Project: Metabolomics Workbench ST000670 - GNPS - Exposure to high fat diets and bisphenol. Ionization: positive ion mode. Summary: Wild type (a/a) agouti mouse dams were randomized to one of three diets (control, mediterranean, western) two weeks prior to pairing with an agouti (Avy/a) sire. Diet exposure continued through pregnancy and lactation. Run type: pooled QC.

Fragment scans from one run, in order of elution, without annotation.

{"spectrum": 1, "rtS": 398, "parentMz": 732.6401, "data": [[184.073,100],[185.076,23],[714.596,5],[730.261,3]]}

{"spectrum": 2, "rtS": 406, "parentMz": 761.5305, "data": [[86.098,3],[125.000,8],[184.073,100],[184.864,4],[184.960,7],[185.075,31],[497.342,4],[759.147,19]]}

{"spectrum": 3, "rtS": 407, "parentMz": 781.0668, "data": [[184.073,100],[185.076,13],[186.077,6],[640.536,3],[760.582,9],[763.590,76]]}

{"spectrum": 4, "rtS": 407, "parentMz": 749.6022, "data": [[184.072,17],[185.076,4],[266.284,8],[279.268,4],[337.273,94],[364.259,35],[387.289,3],[460.278,3],[559.507,22],[609.519,3],[682.516,4],[700.525,100]]}

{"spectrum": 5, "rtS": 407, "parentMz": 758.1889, "data": [[184.073,100],[185.076,5],[749.586,5]]}

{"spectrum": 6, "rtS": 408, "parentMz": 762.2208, "data": [[125.000,4],[184.073,100],[185.076,32],[186.078,11],[758.571,6],[760.143,5]]}

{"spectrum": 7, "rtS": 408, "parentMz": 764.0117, "data": [[124.999,3],[184.073,100],[185.076,35],[186.077,21],[579.530,3],[761.586,7]]}

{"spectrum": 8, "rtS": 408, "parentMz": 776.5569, "data": [[184.073,13],[185.076,6],[186.078,5],[386.274,3],[387.280,3],[579.535,7],[635.535,26],[763.590,12],[764.596,100],[776.554,60]]}

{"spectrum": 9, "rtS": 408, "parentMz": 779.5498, "data": [[184.072,9],[386.279,8],[387.288,8],[478.327,28],[504.345,33],[577.512,14],[579.529,6],[596.534,10],[635.537,72],[720.528,12],[760.579,18],[763.594,9],[764.593,84],[776.555,100]]}

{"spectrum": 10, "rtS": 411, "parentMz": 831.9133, "data": [[184.073,66],[185.077,4],[627.534,4],[648.562,4],[649.514,30],[733.620,100],[773.506,36],[810.601,32],[811.602,33],[812.604,6]]}

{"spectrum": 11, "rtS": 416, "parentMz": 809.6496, "data": [[184.074,33],[626.520,1],[651.533,4],[750.512,2],[786.599,2],[792.556,3],[809.648,100]]}

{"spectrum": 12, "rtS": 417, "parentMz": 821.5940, "data": [[184.073,88],[185.076,14],[186.077,4],[810.599,13],[811.603,5],[813.607,100],[814.621,5]]}
